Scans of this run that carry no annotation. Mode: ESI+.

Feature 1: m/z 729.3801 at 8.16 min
strong (>30%): 273.1490 274.1538 289.1406 289.1533 357.1445 575.3246 575.3434
medium (5-30%): 177.0841 184.0723 261.1485 283.2293 359.1945 370.2168 462.2733 462.2913 463.2780 515.3060 562.3201

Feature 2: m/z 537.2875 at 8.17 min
strong (>30%): 357.1499 414.1254
medium (5-30%): 262.1215 264.2639 275.2316 282.2797 283.2864 322.9484 358.1606 369.0344 412.1335 413.1218 414.0986 414.8105 417.1163 465.3249 496.1932 537.2876

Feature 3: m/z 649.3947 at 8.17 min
strong (>30%): 238.9472 264.2621 264.2705 310.3105 357.1501 369.3817 510.0709 521.0555 527.6580 579.3532 607.2003 608.2128 609.2066 621.3376
medium (5-30%): 242.2017 375.2502 502.1678 537.1548

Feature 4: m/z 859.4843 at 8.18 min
strong (>30%): 184.0639 357.1480 585.6263 691.3095
medium (5-30%): 157.1055 282.2882 371.1320 374.1220 410.2041 493.8562 525.2863 579.9886 609.1472 694.3690 694.3963 701.4149 756.4886 765.3937

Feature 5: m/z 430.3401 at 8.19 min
strong (>30%): 311.2947
medium (5-30%): 312.2993

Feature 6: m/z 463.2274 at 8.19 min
strong (>30%): 167.1441 219.2175 376.1643 376.1822 383.1410 383.1591 424.1753 424.1905
medium (5-30%): 165.1179 227.2099 325.1519 357.1432 380.1087 385.1853 421.1272 421.3387 425.1939 459.2890

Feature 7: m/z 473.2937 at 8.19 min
strong (>30%): 351.1294
medium (5-30%): 352.1347 392.1575
weak (<5%): 353.1267

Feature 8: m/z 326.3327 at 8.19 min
strong (>30%): 243.8832 245.8806
medium (5-30%): 243.8940 244.8831 285.0991

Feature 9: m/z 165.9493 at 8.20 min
strong (>30%): 162.8168

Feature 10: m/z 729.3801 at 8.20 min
strong (>30%): 357.1437
medium (5-30%): 177.0887 261.1440 273.1407 273.1557 274.1454 274.1624 287.1320 333.2292 357.1582 358.1501 396.2305 397.2270 481.0792 587.3948 691.3095 691.3313 729.3847

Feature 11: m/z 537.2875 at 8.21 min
strong (>30%): 357.1504 357.1622 413.1176 413.1359 414.1325
medium (5-30%): 207.0084 218.1270 225.1682 278.1483 358.1494 367.2933 383.2848 415.1114 415.1320 417.1315 436.7195 457.0581 458.0661

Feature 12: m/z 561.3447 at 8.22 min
strong (>30%): 216.8325 219.2071 232.0937 281.2923 357.1498 361.0337 373.1215 395.8756 398.2555 412.1513 439.8145 441.8017 479.1746 542.4311 542.4535
medium (5-30%): 387.2905 481.9496 550.5869

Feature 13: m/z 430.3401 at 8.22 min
strong (>30%): 311.2955
medium (5-30%): 312.2886 312.3036

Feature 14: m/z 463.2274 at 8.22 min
strong (>30%): 175.1454 255.2396 266.1274 283.0352 307.2049 357.1344 357.1533 360.1204 361.0887 366.3694 376.1758 376.1876 378.1701 381.1574 383.1454 385.1594 385.2915
medium (5-30%): 422.1114

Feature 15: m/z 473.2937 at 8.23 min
strong (>30%): 351.1295
medium (5-30%): 352.1316 392.1617

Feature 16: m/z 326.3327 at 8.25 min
strong (>30%): 243.8853 245.8815
medium (5-30%): 215.8893 244.8864 285.1037

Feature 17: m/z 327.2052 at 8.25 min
strong (>30%): 243.8830 244.8872 245.8793 285.1047
medium (5-30%): 246.8783

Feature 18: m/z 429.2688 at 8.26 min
strong (>30%): 311.2940
medium (5-30%): 309.2830 312.2989

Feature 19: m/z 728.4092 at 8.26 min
strong (>30%): 273.1480 357.1407 357.1533 396.2183 396.2367 397.2300
medium (5-30%): 184.0707 248.1381 325.0410 357.1719 365.2245 381.1878 425.8221 449.2881 475.2894 595.1224 647.1984 650.3304

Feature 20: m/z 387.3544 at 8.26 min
strong (>30%): 368.3887
medium (5-30%): 338.3802 350.3761 369.3921

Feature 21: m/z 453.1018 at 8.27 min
strong (>30%): 357.1497 371.1668
medium (5-30%): 193.0343 211.0874 230.0240 283.1322 283.2578 301.1364 302.0010 317.0151 320.8565 329.1895 361.2934 370.1354 412.3106 413.1985 413.2679 414.4370

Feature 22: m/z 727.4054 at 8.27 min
strong (>30%): 184.0750 273.1472 357.1427 396.2330
medium (5-30%): 184.0831 185.0800 192.1167 197.1367 248.1348 287.1610 330.1752 381.2108 397.2009 513.2881 588.4036 608.4327 642.3771 656.0342

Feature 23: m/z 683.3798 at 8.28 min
strong (>30%): 297.2776 357.1511 410.3845 528.2213 529.2494 571.0035 579.1354 581.1586 597.3355 606.1194 609.1405 610.1510 611.1473 625.1378 626.1570 634.0931 641.1732 641.2007

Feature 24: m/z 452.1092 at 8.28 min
strong (>30%): 371.1677 410.1295 412.1319 413.2704
medium (5-30%): 179.0407 191.0383 241.1612 289.1483 291.1443 333.1551 352.7729 357.1489 369.1057 369.1536 371.1057 372.1631 373.1683 435.2180

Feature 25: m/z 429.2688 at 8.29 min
strong (>30%): 311.2946
medium (5-30%): 309.2804 312.2971

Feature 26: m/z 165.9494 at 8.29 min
strong (>30%): 153.9791

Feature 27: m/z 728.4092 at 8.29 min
strong (>30%): 273.1455 357.1479
medium (5-30%): 160.0510 177.0915 248.1364 313.1808 330.1725 355.1477 355.1691 355.1918 381.2077 421.2359 491.3596 575.3427 606.3620 691.2829 691.3137 714.8273

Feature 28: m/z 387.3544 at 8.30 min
strong (>30%): 368.3894
medium (5-30%): 350.3744 369.3913
weak (<5%): 338.3789

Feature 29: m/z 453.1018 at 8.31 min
strong (>30%): 195.0349 357.1579 371.1482 371.1641 413.2572 413.2772 414.2701
medium (5-30%): 183.0462 184.0771 197.1501 213.0960 293.1548 331.1793 371.0876 372.1507 373.1164 414.2929 415.1751

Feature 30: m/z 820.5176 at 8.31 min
strong (>30%): 802.5630 803.5684
medium (5-30%): 804.5740

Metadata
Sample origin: Zostera marina
Method: UPLC-QTOF DDA MS/MS, 1 uL injection
Material: leaf
Extract: leaf surface, isopropanol dipping
Study: Zostera 171106 CDWpeak 150-1200mz
